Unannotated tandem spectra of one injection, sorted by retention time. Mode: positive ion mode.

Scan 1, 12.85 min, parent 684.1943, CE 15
pic 429.078 / 100.00, pic 341.019 / 97.22, pic 207.034 / 59.62, pic 208.035 / 39.58, pic 355.061 / 39.04, pic 342.017 / 36.57, pic 357.068 / 27.56, pic 266.999 / 27.49, pic 400.982 / 26.56, pic 411.307 / 26.56, pic 355.071 / 26.29, pic 425.328 / 24.38, pic 684.204 / 24.05, pic 281.051 / 23.45, pic 545.357 / 23.05, pic 282.052 / 22.05, pic 267.994 / 21.55, pic 359.034 / 20.04

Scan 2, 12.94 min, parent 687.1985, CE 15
pic 537.490 / 100.00, pic 342.029 / 74.33, pic 545.461 / 56.14, pic 441.261 / 53.41, pic 357.067 / 50.67, pic 433.089 / 49.28, pic 225.046 / 47.94, pic 291.162 / 45.18, pic 625.360 / 45.18, pic 344.026 / 43.82, pic 531.437 / 43.82, pic 431.088 / 42.45, pic 632.471 / 42.45, pic 412.311 / 41.08, pic 434.152 / 38.35, pic 681.965 / 35.60, pic 356.070 / 32.86, pic 530.790 / 32.86

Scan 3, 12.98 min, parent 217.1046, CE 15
pic 217.103 / 100.00, pic 160.090 / 52.49, pic 189.101 / 44.75, pic 118.067 / 42.99, pic 145.094 / 41.67, pic 185.118 / 40.11, pic 114.024 / 33.96, pic 131.079 / 33.96, pic 134.069 / 33.96, pic 146.086 / 29.32, pic 174.131 / 29.32, pic 120.079 / 27.78, pic 149.098 / 27.78, pic 175.100 / 24.69, pic 128.062 / 23.14, pic 149.116 / 21.61, pic 155.187 / 21.61

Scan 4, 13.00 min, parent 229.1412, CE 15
pic 133.091 / 100.00, pic 204.133 / 79.74, pic 107.059 / 67.58, pic 189.110 / 62.89, pic 144.060 / 50.00, pic 229.141 / 44.60, pic 172.092 / 43.24, pic 185.117 / 43.24, pic 189.105 / 42.11, pic 188.107 / 40.75, pic 117.045 / 40.55, pic 151.086 / 40.55, pic 147.091 / 35.13, pic 148.113 / 35.13, pic 179.062 / 33.79, pic 212.119 / 32.42, pic 131.061 / 31.05, pic 109.038 / 28.37

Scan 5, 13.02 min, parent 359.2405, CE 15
pic 359.240 / 100.00, pic 312.200 / 12.57, pic 293.171 / 11.99, pic 239.233 / 8.74, pic 116.978 / 8.18, pic 259.146 / 8.18, pic 266.853 / 7.89, pic 332.041 / 7.89, pic 222.010 / 7.60, pic 243.992 / 7.60, pic 267.098 / 7.31, pic 340.360 / 7.31, pic 187.874 / 7.01, pic 296.982 / 6.73, pic 125.118 / 6.72, pic 193.067 / 6.71, pic 161.091 / 6.43, pic 200.967 / 6.43

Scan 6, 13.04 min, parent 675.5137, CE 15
pic 675.511 / 100.00, pic 627.982 / 14.88, pic 545.451 / 10.40, pic 195.064 / 8.14, pic 413.941 / 7.44, pic 182.152 / 7.21, pic 396.335 / 6.98, pic 601.381 / 6.74, pic 399.014 / 5.58, pic 403.857 / 5.58, pic 252.270 / 5.35, pic 608.767 / 5.35, pic 485.718 / 5.11, pic 427.297 / 4.88, pic 481.416 / 4.88, pic 523.469 / 4.88, pic 548.461 / 4.88, pic 419.272 / 4.65

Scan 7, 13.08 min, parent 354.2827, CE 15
pic 130.080 / 100.00, pic 250.971 / 94.87, pic 230.138 / 76.90, pic 248.985 / 76.90, pic 103.076 / 71.78, pic 188.144 / 71.73, pic 279.124 / 69.24, pic 228.756 / 66.65, pic 173.082 / 58.98, pic 225.117 / 56.40, pic 274.213 / 56.40, pic 172.160 / 51.27, pic 295.165 / 51.27, pic 327.183 / 51.27, pic 326.106 / 46.14, pic 176.127 / 38.45, pic 192.105 / 35.89

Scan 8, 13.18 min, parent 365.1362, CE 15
pic 365.136 / 100.00, pic 326.962 / 43.43, pic 279.139 / 42.31, pic 187.091 / 41.21, pic 281.152 / 36.74, pic 118.067 / 33.30, pic 309.143 / 28.96, pic 201.115 / 26.73, pic 246.132 / 24.50, pic 266.094 / 23.39, pic 121.079 / 22.27, pic 244.157 / 22.27, pic 347.046 / 22.27, pic 107.088 / 20.67, pic 285.148 / 20.04, pic 146.063 / 18.93, pic 178.952 / 18.93, pic 325.986 / 18.93

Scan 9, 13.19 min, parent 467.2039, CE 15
pic 467.206 / 100.00, pic 311.089 / 28.39, pic 311.099 / 14.33, pic 198.967 / 12.96, pic 242.958 / 12.48, pic 355.075 / 11.50, pic 312.094 / 9.67, pic 355.084 / 9.62, pic 330.916 / 8.96, pic 139.169 / 8.72, pic 196.987 / 7.78, pic 427.195 / 6.84, pic 358.154 / 6.60, pic 272.163 / 5.89, pic 159.189 / 5.19, pic 313.859 / 5.19, pic 400.319 / 4.95, pic 187.998 / 4.71

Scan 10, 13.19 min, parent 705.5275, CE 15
pic 705.526 / 100.00, pic 674.052 / 12.74, pic 537.476 / 8.30, pic 559.298 / 7.86, pic 600.554 / 5.93, pic 623.075 / 5.33, pic 685.819 / 5.33, pic 427.720 / 5.19, pic 501.165 / 4.89, pic 169.049 / 4.60, pic 246.219 / 4.30, pic 286.056 / 4.30, pic 340.284 / 4.15, pic 525.591 / 4.00, pic 602.273 / 4.00, pic 487.111 / 3.70, pic 533.376 / 3.56, pic 655.583 / 3.56

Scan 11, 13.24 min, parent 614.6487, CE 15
pic 614.645 / 100.00, pic 570.958 / 10.05, pic 601.703 / 9.89, pic 367.157 / 9.73, pic 331.171 / 9.25, pic 291.784 / 8.94, pic 352.668 / 8.94, pic 580.781 / 8.29, pic 577.185 / 7.98, pic 580.667 / 7.82, pic 352.305 / 7.50, pic 580.991 / 7.50, pic 586.924 / 7.50, pic 236.796 / 7.34, pic 199.967 / 7.01, pic 487.110 / 6.86, pic 517.121 / 6.86, pic 492.522 / 6.70

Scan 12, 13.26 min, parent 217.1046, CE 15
pic 217.105 / 100.00, pic 134.057 / 83.74, pic 174.108 / 81.93, pic 133.065 / 65.92, pic 177.051 / 65.92, pic 188.105 / 55.22, pic 210.031 / 48.10, pic 106.064 / 46.31, pic 149.123 / 46.31, pic 148.036 / 35.21, pic 149.115 / 32.06, pic 164.034 / 32.06, pic 176.143 / 32.06, pic 177.103 / 28.49, pic 136.023 / 26.71, pic 189.229 / 24.94

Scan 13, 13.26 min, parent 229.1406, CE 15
pic 148.087 / 100.00, pic 107.060 / 33.76, pic 191.102 / 28.71, pic 189.114 / 22.12, pic 104.036 / 21.18, pic 125.088 / 16.94, pic 195.081 / 16.00, pic 145.077 / 15.06, pic 190.100 / 15.06, pic 186.102 / 13.65, pic 149.075 / 13.16, pic 213.110 / 12.24, pic 124.086 / 12.14, pic 150.069 / 11.77, pic 173.084 / 10.35, pic 215.096 / 9.81, pic 197.069 / 9.41, pic 202.161 / 8.47

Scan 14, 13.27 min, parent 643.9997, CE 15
pic 595.357 / 100.00, pic 586.299 / 81.44, pic 643.991 / 80.14, pic 644.001 / 76.44, pic 634.517 / 54.28, pic 158.964 / 44.18, pic 625.310 / 39.76, pic 595.861 / 38.53, pic 371.161 / 32.83, pic 373.268 / 32.19, pic 610.684 / 29.67, pic 471.386 / 29.04, pic 595.346 / 27.19, pic 620.994 / 23.99, pic 312.834 / 22.09, pic 373.125 / 21.47, pic 218.916 / 20.84, pic 556.281 / 20.84

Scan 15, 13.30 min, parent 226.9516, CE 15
pic 148.087 / 100.00, pic 215.875 / 81.93, pic 128.160 / 56.98, pic 132.873 / 43.63, pic 135.851 / 43.63, pic 225.105 / 43.63, pic 184.107 / 40.97, pic 171.091 / 37.40, pic 123.087 / 36.52, pic 189.219 / 36.52, pic 191.066 / 35.62, pic 198.054 / 35.62, pic 189.911 / 34.74, pic 120.886 / 32.67, pic 171.067 / 32.06, pic 110.052 / 31.45, pic 149.069 / 31.18, pic 178.130 / 30.27

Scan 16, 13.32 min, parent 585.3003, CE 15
pic 585.300 / 100.00, pic 226.952 / 40.77, pic 551.329 / 38.47, pic 563.007 / 31.01, pic 482.505 / 28.15, pic 159.966 / 24.70, pic 383.154 / 22.98, pic 491.749 / 21.83, pic 158.966 / 21.24, pic 578.896 / 19.52, pic 155.106 / 18.37, pic 539.283 / 17.80, pic 580.638 / 17.80, pic 188.068 / 17.22, pic 541.278 / 17.22, pic 244.843 / 16.65, pic 507.408 / 16.65, pic 248.062 / 16.08

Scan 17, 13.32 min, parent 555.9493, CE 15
pic 216.923 / 100.00, pic 226.951 / 98.24, pic 158.964 / 91.31, pic 218.919 / 48.46, pic 555.953 / 28.64, pic 253.878 / 25.12, pic 355.158 / 22.91, pic 106.889 / 16.75, pic 353.176 / 16.75, pic 219.098 / 15.87, pic 231.914 / 15.87, pic 431.120 / 15.87, pic 347.269 / 14.98, pic 418.155 / 14.54, pic 135.083 / 12.78, pic 233.938 / 12.34, pic 166.109 / 11.90, pic 367.191 / 11.02

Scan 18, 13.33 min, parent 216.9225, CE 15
pic 189.135 / 100.00, pic 134.095 / 93.07, pic 145.075 / 79.26, pic 188.144 / 75.82, pic 176.146 / 68.94, pic 133.077 / 65.50, pic 147.075 / 65.50, pic 176.116 / 55.14, pic 132.019 / 54.67, pic 162.067 / 51.70

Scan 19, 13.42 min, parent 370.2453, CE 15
pic 214.755 / 100.00, pic 180.927 / 88.48, pic 189.926 / 79.49, pic 200.869 / 65.38, pic 210.910 / 65.38, pic 198.942 / 64.11, pic 228.864 / 64.11, pic 124.090 / 58.06, pic 171.099 / 50.00, pic 260.957 / 50.00, pic 149.134 / 48.71, pic 189.873 / 48.71, pic 272.851 / 48.14, pic 290.815 / 44.87, pic 243.112 / 43.58, pic 227.055 / 42.31, pic 250.850 / 41.02, pic 230.840 / 38.45

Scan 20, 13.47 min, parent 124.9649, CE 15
pic 111.827 / 100.00

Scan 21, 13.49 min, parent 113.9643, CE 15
pic 113.964 / 100.00, pic 100.023 / 39.62, pic 103.951 / 20.74, pic 110.896 / 19.81, pic 101.984 / 18.87, pic 110.053 / 14.15

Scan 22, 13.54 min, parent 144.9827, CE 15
pic 136.871 / 100.00, pic 126.477 / 70.26, pic 103.958 / 40.55

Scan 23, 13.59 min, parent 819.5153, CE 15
pic 527.795 / 100.00, pic 504.953 / 85.06, pic 335.752 / 77.59, pic 720.337 / 74.61, pic 566.781 / 71.63, pic 434.733 / 59.72, pic 626.020 / 55.22, pic 741.315 / 53.71, pic 539.880 / 49.24, pic 762.169 / 46.26, pic 420.171 / 44.78, pic 621.991 / 44.78, pic 557.843 / 43.29, pic 801.524 / 43.29, pic 735.805 / 41.80, pic 791.861 / 40.31, pic 221.079 / 38.79, pic 612.392 / 38.79

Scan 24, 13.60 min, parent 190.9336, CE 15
pic 165.981 / 100.00, pic 135.045 / 78.27, pic 132.905 / 45.65, pic 122.971 / 42.60, pic 109.967 / 36.96, pic 180.889 / 36.28, pic 112.966 / 30.44

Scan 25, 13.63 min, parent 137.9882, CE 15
pic 113.854 / 100.00, pic 127.061 / 75.44, pic 111.018 / 54.39, pic 120.979 / 43.85, pic 123.857 / 38.60, pic 118.069 / 24.56, pic 131.892 / 24.56

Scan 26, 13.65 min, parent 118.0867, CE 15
pic 114.303 / 100.00

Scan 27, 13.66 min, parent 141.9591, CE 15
pic 103.956 / 100.00

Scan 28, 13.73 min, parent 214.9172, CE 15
pic 136.928 / 100.00, pic 118.922 / 71.44, pic 140.915 / 65.09, pic 116.930 / 50.78, pic 202.081 / 46.02, pic 212.920 / 42.85, pic 106.954 / 39.67, pic 188.860 / 39.67, pic 112.955 / 34.91, pic 140.962 / 34.91, pic 132.904 / 33.33, pic 139.908 / 33.33, pic 194.908 / 33.33, pic 134.945 / 31.74, pic 191.876 / 31.74, pic 209.869 / 31.74, pic 128.910 / 30.15, pic 176.898 / 28.15

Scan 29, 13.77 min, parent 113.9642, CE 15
pic 112.066 / 100.00, pic 110.687 / 69.09, pic 100.467 / 56.01, pic 105.922 / 52.73, pic 112.228 / 38.18, pic 109.782 / 32.74

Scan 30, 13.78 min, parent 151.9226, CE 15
pic 134.296 / 100.00, pic 113.967 / 32.54

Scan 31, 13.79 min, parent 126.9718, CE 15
pic 125.952 / 100.00

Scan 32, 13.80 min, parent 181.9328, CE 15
pic 122.951 / 100.00, pic 134.942 / 84.62, pic 141.955 / 64.79, pic 140.039 / 57.71, pic 147.115 / 57.71

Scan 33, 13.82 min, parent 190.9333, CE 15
pic 132.904 / 100.00, pic 144.927 / 100.00, pic 110.011 / 78.03, pic 165.168 / 73.19, pic 187.860 / 70.75, pic 117.941 / 63.43, pic 131.936 / 63.43, pic 150.013 / 60.99, pic 179.940 / 51.22, pic 147.996 / 46.34, pic 150.919 / 46.34, pic 161.133 / 46.34, pic 118.013 / 43.90, pic 149.903 / 43.90, pic 100.932 / 41.46, pic 118.881 / 41.46, pic 104.103 / 36.60, pic 107.050 / 34.16

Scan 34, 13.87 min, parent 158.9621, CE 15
pic 114.616 / 100.00

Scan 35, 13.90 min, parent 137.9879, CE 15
pic 135.129 / 100.00, pic 122.465 / 68.60, pic 110.108 / 52.93, pic 109.533 / 48.36, pic 105.033 / 41.19, pic 112.554 / 41.19, pic 116.584 / 39.21, pic 121.624 / 31.08, pic 101.675 / 29.42

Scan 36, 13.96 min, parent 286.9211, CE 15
pic 209.874 / 100.00, pic 210.875 / 13.59, pic 192.873 / 11.76, pic 227.880 / 10.17, pic 190.846 / 7.62, pic 144.868 / 6.93, pic 207.867 / 6.82, pic 246.975 / 6.02, pic 245.893 / 5.80, pic 250.896 / 5.80, pic 112.042 / 5.34, pic 237.848 / 5.34, pic 144.111 / 5.23, pic 151.916 / 4.66, pic 196.199 / 4.55, pic 220.847 / 4.55, pic 273.839 / 4.21, pic 207.060 / 3.75

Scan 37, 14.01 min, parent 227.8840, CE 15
pic 149.905 / 100.00, pic 132.901 / 53.81, pic 167.918 / 53.61, pic 132.906 / 28.27, pic 190.939 / 25.71, pic 220.830 / 25.71, pic 168.927 / 19.15, pic 219.980 / 19.15, pic 194.908 / 18.05, pic 102.022 / 17.50, pic 178.892 / 17.50, pic 190.915 / 16.96, pic 130.933 / 15.87, pic 207.875 / 13.67, pic 147.890 / 12.59, pic 133.904 / 11.49, pic 209.872 / 10.94, pic 124.073 / 10.39

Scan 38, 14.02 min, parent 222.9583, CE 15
pic 149.907 / 100.00, pic 132.904 / 83.45, pic 133.911 / 48.85, pic 167.916 / 42.85, pic 150.914 / 23.50, pic 208.057 / 23.50, pic 190.934 / 21.20, pic 101.951 / 17.52, pic 161.931 / 17.52, pic 152.907 / 13.83, pic 130.910 / 12.45, pic 168.927 / 11.98, pic 209.873 / 11.06, pic 118.920 / 10.60, pic 169.937 / 10.14, pic 176.175 / 9.22, pic 202.840 / 9.22, pic 121.959 / 8.76

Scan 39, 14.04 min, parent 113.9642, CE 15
pic 107.196 / 100.00, pic 110.266 / 23.43, pic 106.606 / 20.72, pic 101.530 / 17.11, pic 107.576 / 12.61, pic 111.355 / 12.61

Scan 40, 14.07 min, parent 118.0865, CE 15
pic 117.870 / 100.00

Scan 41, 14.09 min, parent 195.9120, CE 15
pic 138.963 / 100.00, pic 148.912 / 95.02, pic 143.988 / 57.52, pic 156.975 / 39.99, pic 113.966 / 33.06, pic 140.967 / 28.76, pic 152.829 / 28.74, pic 156.892 / 27.47, pic 111.098 / 26.25, pic 115.054 / 23.75, pic 174.085 / 23.75, pic 178.144 / 23.75, pic 106.952 / 22.50, pic 116.927 / 22.50, pic 166.813 / 22.50, pic 109.980 / 21.25, pic 149.904 / 18.75, pic 180.152 / 18.75

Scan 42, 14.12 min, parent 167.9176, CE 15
pic 110.964 / 100.00

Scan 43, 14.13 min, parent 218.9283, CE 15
pic 140.959 / 100.00, pic 118.921 / 90.38, pic 151.926 / 82.18, pic 132.904 / 80.76, pic 149.926 / 69.24, pic 183.893 / 61.52, pic 149.906 / 53.61, pic 140.916 / 46.14, pic 168.925 / 46.14, pic 176.902 / 44.24, pic 135.962 / 38.21, pic 122.951 / 37.74, pic 138.963 / 36.55, pic 158.903 / 36.55, pic 203.085 / 34.62, pic 132.171 / 30.76, pic 209.873 / 26.93, pic 151.920 / 15.91

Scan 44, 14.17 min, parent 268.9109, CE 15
pic 228.893 / 100.00, pic 210.880 / 82.52, pic 107.019 / 56.45, pic 167.874 / 44.51, pic 194.880 / 44.51, pic 194.908 / 42.33, pic 209.875 / 39.09, pic 170.808 / 38.01, pic 167.915 / 36.91, pic 194.170 / 34.74, pic 127.896 / 33.67, pic 183.932 / 30.40, pic 247.061 / 30.40, pic 223.848 / 29.32, pic 193.934 / 28.22, pic 166.941 / 27.91, pic 243.140 / 27.15, pic 166.935 / 26.51

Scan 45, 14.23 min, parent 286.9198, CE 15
pic 209.872 / 100.00, pic 210.872 / 30.08, pic 227.884 / 22.31, pic 245.897 / 15.82, pic 192.869 / 11.74, pic 211.868 / 10.14, pic 265.826 / 9.25, pic 179.219 / 7.29, pic 281.888 / 7.29, pic 227.891 / 6.85, pic 256.952 / 6.40, pic 210.880 / 6.37, pic 128.870 / 5.16, pic 188.861 / 5.16, pic 205.864 / 4.98, pic 236.805 / 4.98, pic 214.805 / 4.80, pic 261.774 / 4.62

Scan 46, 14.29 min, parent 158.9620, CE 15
pic 122.982 / 100.00, pic 119.085 / 89.63, pic 143.990 / 82.73, pic 116.085 / 78.66, pic 128.059 / 75.57, pic 147.869 / 72.42, pic 115.006 / 55.15, pic 134.177 / 54.66

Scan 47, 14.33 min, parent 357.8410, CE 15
pic 156.895 / 100.00, pic 254.817 / 92.29, pic 209.872 / 87.16, pic 303.794 / 87.16, pic 198.899 / 79.49, pic 207.875 / 66.65, pic 232.917 / 64.11, pic 278.803 / 61.52, pic 254.892 / 58.98, pic 304.089 / 58.98, pic 289.352 / 56.40, pic 192.853 / 53.86, pic 222.841 / 53.86, pic 289.858 / 53.86, pic 191.015 / 48.71, pic 257.315 / 48.71, pic 266.834 / 48.71, pic 231.844 / 46.14

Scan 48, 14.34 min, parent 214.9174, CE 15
pic 161.956 / 100.00, pic 151.922 / 88.38, pic 132.901 / 53.12, pic 152.884 / 51.17, pic 104.959 / 48.83, pic 136.933 / 46.51, pic 150.913 / 44.19, pic 134.912 / 41.87, pic 154.972 / 37.21

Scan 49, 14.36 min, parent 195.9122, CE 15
pic 120.954 / 100.00, pic 177.785 / 45.56, pic 193.978 / 42.21, pic 172.152 / 41.11, pic 156.971 / 40.23, pic 129.900 / 38.89, pic 147.150 / 38.89, pic 147.046 / 34.25, pic 110.869 / 33.33, pic 136.935 / 32.23, pic 155.913 / 29.71, pic 178.938 / 26.66, pic 119.996 / 26.39, pic 156.966 / 25.32, pic 158.917 / 23.33, pic 183.041 / 22.22, pic 141.022 / 21.11, pic 148.866 / 21.11

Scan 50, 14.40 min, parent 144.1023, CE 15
pic 144.103 / 100.00

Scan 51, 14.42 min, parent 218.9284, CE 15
pic 133.912 / 100.00, pic 118.921 / 92.87, pic 194.812 / 76.81, pic 188.864 / 58.94, pic 115.054 / 57.13, pic 169.827 / 57.13, pic 194.910 / 53.56, pic 141.167 / 50.00, pic 101.049 / 46.44, pic 177.048 / 46.44, pic 187.205 / 46.44, pic 209.176 / 44.65, pic 132.906 / 42.85, pic 209.128 / 41.06, pic 195.117 / 39.28, pic 140.962 / 37.50, pic 120.954 / 35.72, pic 142.908 / 35.72

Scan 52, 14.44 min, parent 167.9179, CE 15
pic 126.957 / 100.00, pic 130.010 / 38.45, pic 152.061 / 38.45

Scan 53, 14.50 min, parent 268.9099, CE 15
pic 170.867 / 100.00, pic 198.858 / 93.21, pic 174.197 / 91.50, pic 238.004 / 89.84, pic 167.919 / 84.77, pic 212.877 / 79.10, pic 139.861 / 71.19, pic 226.123 / 67.77, pic 257.082 / 67.77, pic 238.121 / 66.11, pic 192.869 / 62.70, pic 120.954 / 61.04, pic 150.973 / 61.04, pic 204.908 / 61.04, pic 252.836 / 57.62, pic 211.882 / 53.66, pic 196.944 / 48.95, pic 198.155 / 47.46

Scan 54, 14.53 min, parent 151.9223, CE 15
pic 143.019 / 100.00, pic 112.899 / 62.50

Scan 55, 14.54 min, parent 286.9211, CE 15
pic 209.872 / 100.00, pic 227.885 / 28.27, pic 252.897 / 13.44, pic 250.899 / 12.22, pic 207.906 / 11.66, pic 211.872 / 11.66, pic 245.889 / 10.81, pic 228.885 / 8.50, pic 109.900 / 8.11, pic 172.864 / 7.71, pic 210.882 / 7.31, pic 230.874 / 6.92, pic 184.876 / 6.72, pic 210.869 / 6.72, pic 212.866 / 6.13, pic 217.883 / 5.93, pic 204.886 / 5.92, pic 193.869 / 5.14

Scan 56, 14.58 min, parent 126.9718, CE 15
pic 110.173 / 100.00

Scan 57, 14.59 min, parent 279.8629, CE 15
pic 201.047 / 100.00, pic 221.868 / 95.51, pic 173.052 / 64.94, pic 182.938 / 60.69, pic 134.095 / 55.08, pic 209.873 / 48.32, pic 198.933 / 44.95, pic 129.069 / 42.70, pic 158.922 / 42.70, pic 218.801 / 42.70, pic 219.055 / 41.58, pic 210.883 / 33.72, pic 192.868 / 32.59, pic 169.879 / 29.22, pic 219.899 / 29.22, pic 234.899 / 29.22, pic 234.949 / 29.15, pic 107.070 / 28.10

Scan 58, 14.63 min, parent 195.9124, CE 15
pic 119.010 / 100.00, pic 120.956 / 95.56, pic 154.947 / 88.87, pic 138.963 / 87.79, pic 117.888 / 77.78, pic 160.856 / 77.64, pic 142.116 / 64.45, pic 149.960 / 62.21, pic 192.173 / 59.86, pic 168.875 / 57.76, pic 189.887 / 55.57, pic 113.963 / 51.12, pic 120.948 / 51.12, pic 154.090 / 51.12, pic 168.090 / 46.51, pic 184.199 / 46.24, pic 185.926 / 43.95, pic 152.023 / 39.99

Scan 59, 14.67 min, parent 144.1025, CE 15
pic 144.102 / 100.00, pic 102.055 / 14.28

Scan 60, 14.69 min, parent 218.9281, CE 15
pic 118.921 / 100.00, pic 138.052 / 78.56, pic 148.934 / 78.56, pic 136.929 / 71.24, pic 193.240 / 54.30, pic 177.130 / 50.00, pic 160.959 / 48.56, pic 113.966 / 43.99, pic 151.922 / 42.85, pic 176.819 / 37.13, pic 179.911 / 32.86, pic 182.908 / 32.86, pic 126.826 / 31.42, pic 128.071 / 31.42, pic 191.939 / 28.56, pic 194.909 / 28.56, pic 204.086 / 28.56, pic 150.916 / 27.15

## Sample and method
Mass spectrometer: Waters SYNAPT G2-S
